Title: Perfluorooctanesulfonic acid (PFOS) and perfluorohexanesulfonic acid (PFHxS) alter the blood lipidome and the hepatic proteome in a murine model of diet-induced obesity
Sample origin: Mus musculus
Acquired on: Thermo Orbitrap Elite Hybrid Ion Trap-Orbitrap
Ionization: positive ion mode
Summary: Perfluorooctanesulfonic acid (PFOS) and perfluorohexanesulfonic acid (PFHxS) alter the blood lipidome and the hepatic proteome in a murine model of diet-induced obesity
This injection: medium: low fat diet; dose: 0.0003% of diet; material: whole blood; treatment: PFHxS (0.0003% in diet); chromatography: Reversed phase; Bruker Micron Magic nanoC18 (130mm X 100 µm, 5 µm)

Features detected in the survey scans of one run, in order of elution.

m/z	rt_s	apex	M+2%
1147.326	2566	2.2e3	-
908.237	2566	2.0e3	-
663.464	2566	1.9e3	-
619.437	2566	1.8e3	-
927.267	2566	1.6e3	-
354.581	2566	1.5e3	-
1337.343	2566	1.5e3	-
355.548	2566	1.5e3	-
354.551	2566	1.4e3	-
714.091	2566	1.3e3	-
684.007	2566	1.3e3	-
355.590	2566	1.3e3	-
356.337	2566	1.2e3	-
707.490	2566	1.2e3	-
562.144	2566	1.1e3	-
384.951	2566	1.0e3	-
429.442	2566	1.0e3	-
354.478	2566	1.0e3	-
376.259	2566	9.8e2	-
476.040	2566	9.6e2	-
777.232	2566	9.6e2	-
404.944	2566	9.1e2	-
473.023	2566	9.0e2	-
1170.277	2566	8.9e2	-
951.196	2566	8.5e2	-
385.960	2566	8.3e2	-
487.076	2566	8.0e2	-
535.006	2566	7.9e2	-
461.987	2566	7.6e2	-
389.112	2570	4.3e3	-
575.412	2570	2.4e3	-
354.616	2570	2.1e3	-
354.700	2570	2.1e3	-
355.446	2570	1.8e3	-
355.575	2570	1.1e3	-
463.948	2570	9.4e2	-
453.219	2570	8.7e2	-
428.596	2570	8.4e2	-
354.195	2573	2.4e3	-
355.471	2573	1.2e3	-
354.743	2575	1.9e3	-
354.652	2575	1.5e3	-
354.337	2575	8.3e2	-
355.671	2575	8.0e2	-
355.492	2576	2.5e3	-
354.761	2576	2.1e3	-
354.730	2576	2.1e3	-
355.408	2576	1.8e3	-
355.330	2576	1.7e3	-
354.767	2576	1.6e3	-
355.583	2576	1.2e3	-
405.961	2576	1.1e3	-
1118.284	2576	8.6e2	-
356.468	2576	8.3e2	-
1097.257	2576	8.1e2	-
355.498	2578	2.1e3	-
926.267	2578	2.0e3	-
355.515	2578	1.7e3	-
355.352	2578	1.5e3	-
354.799	2578	1.4e3	-
355.644	2578	9.7e2	-
369.049	2578	9.7e2	-
483.132	2581	5.5e3	28
1080.260	2581	4.2e3	-
413.324	2581	4.0e3	-
913.192	2581	1.6e3	70
531.101	2581	9.8e2	-
367.336	2581	9.1e2	-
469.329	2581	8.0e2	-
559.130	2586	1.2e4	-
1077.261	2586	9.5e3	-
929.224	2586	7.9e3	61
855.205	2586	7.2e3	54
781.186	2586	6.6e3	39
385.235	2586	6.6e3	-
783.165	2586	6.4e3	-
1226.300	2586	2.5e3	-
453.140	2586	2.3e3	-
619.096	2586	2.3e3	-
469.117	2586	1.9e3	-
679.154	2586	1.7e3	-
545.115	2586	1.3e3	-
354.619	2586	1.0e3	-
444.104	2586	8.3e2	-
840.174	2586	8.2e2	-
1223.343	2586	7.6e2	-
647.182	2586	7.3e2	-
603.156	2590	2.7e3	29
569.401	2590	1.6e3	-
631.191	2590	1.1e3	-
429.659	2590	8.3e2	-
428.388	2590	8.2e2	-
657.453	2590	8.1e2	-
527.157	2594	4.3e3	-
677.175	2594	1.4e3	-
525.374	2594	1.3e3	-
613.427	2594	1.3e3	-
458.084	2594	1.1e3	-
807.572	2594	7.5e2	-
387.275	2596	1.8e3	-
354.668	2596	7.0e2	-
409.115	2599	9.5e3	-
354.646	2602	2.3e3	-
639.627	2605	1.2e4	-
605.549	2605	1.1e4	-
1078.262	2605	9.5e3	-
746.567	2605	7.9e3	-
1073.307	2605	6.6e3	46
392.293	2605	6.2e3	-
639.089	2605	5.8e3	-
443.105	2605	5.5e3	-
734.568	2605	5.3e3	-
725.161	2605	5.2e3	-
593.596	2605	4.9e3	-
746.603	2605	4.8e3	-
800.182	2605	4.8e3	-
354.191	2605	4.7e3	-
374.102	2605	4.6e3	-
448.098	2605	4.4e3	-
744.190	2605	4.1e3	-
711.109	2605	4.1e3	-
801.180	2605	4.0e3	-
353.267	2605	4.0e3	-
697.058	2605	4.0e3	-
785.163	2605	3.8e3	-
420.993	2605	3.8e3	-
1152.281	2605	3.7e3	55
427.922	2605	3.6e3	-
639.071	2605	3.6e3	-
565.565	2605	3.6e3	-
355.467	2605	3.5e3	-
698.060	2605	3.1e3	-
758.568	2605	2.8e3	-
567.069	2605	2.7e3	-
851.250	2605	2.7e3	-
354.636	2605	2.7e3	-
1081.260	2605	2.5e3	-
420.030	2605	2.5e3	-
718.572	2605	2.5e3	-
355.374	2605	2.4e3	-
713.090	2605	2.4e3	-
1225.299	2605	2.4e3	-
1146.324	2605	2.3e3	-
727.160	2605	2.3e3	-
782.567	2605	2.3e3	-
566.052	2605	2.2e3	-
355.383	2605	2.2e3	-
354.677	2605	2.2e3	-
428.513	2605	2.2e3	-
776.230	2605	2.1e3	-
355.567	2605	2.1e3	-
354.791	2605	2.1e3	-
579.533	2605	2.1e3	-
729.141	2605	2.1e3	-
895.227	2605	2.1e3	-
730.573	2605	2.0e3	-
806.568	2605	2.0e3	-
355.419	2605	2.0e3	-
508.102	2605	1.9e3	-
471.365	2605	1.9e3	-
355.415	2605	1.9e3	-
428.704	2605	1.8e3	-
428.568	2605	1.8e3	-
354.762	2605	1.7e3	-
1228.299	2605	1.7e3	-
744.588	2605	1.7e3	-
384.042	2605	1.6e3	-
752.605	2605	1.6e3	-
772.584	2605	1.6e3	-
429.656	2605	1.6e3	-
582.102	2605	1.6e3	-
476.039	2605	1.6e3	-
771.077	2605	1.5e3	-
428.526	2605	1.5e3	-
1265.319	2605	1.4e3	-
355.357	2605	1.4e3	-
429.690	2605	1.4e3	-
411.097	2605	1.3e3	-
1025.236	2605	1.3e3	-
429.533	2605	1.3e3	-
559.417	2605	1.2e3	-
355.806	2605	1.2e3	-
354.477	2605	1.2e3	-
354.556	2611	8.6e2	-
515.391	2615	1.3e3	-
384.951	2615	8.6e2	-
355.431	2620	7.9e2	-
705.210	2625	4.2e3	-
355.332	2625	3.0e3	-
429.438	2625	2.8e3	-
428.740	2625	2.6e3	-
429.724	2625	1.5e3	-
428.656	2625	1.2e3	-
355.573	2625	1.1e3	-
428.499	2625	1.0e3	-
428.423	2625	9.3e2	-
356.801	2625	6.4e2	-
429.486	2627	1.8e3	-
428.712	2627	1.3e3	-
429.554	2627	1.3e3	-
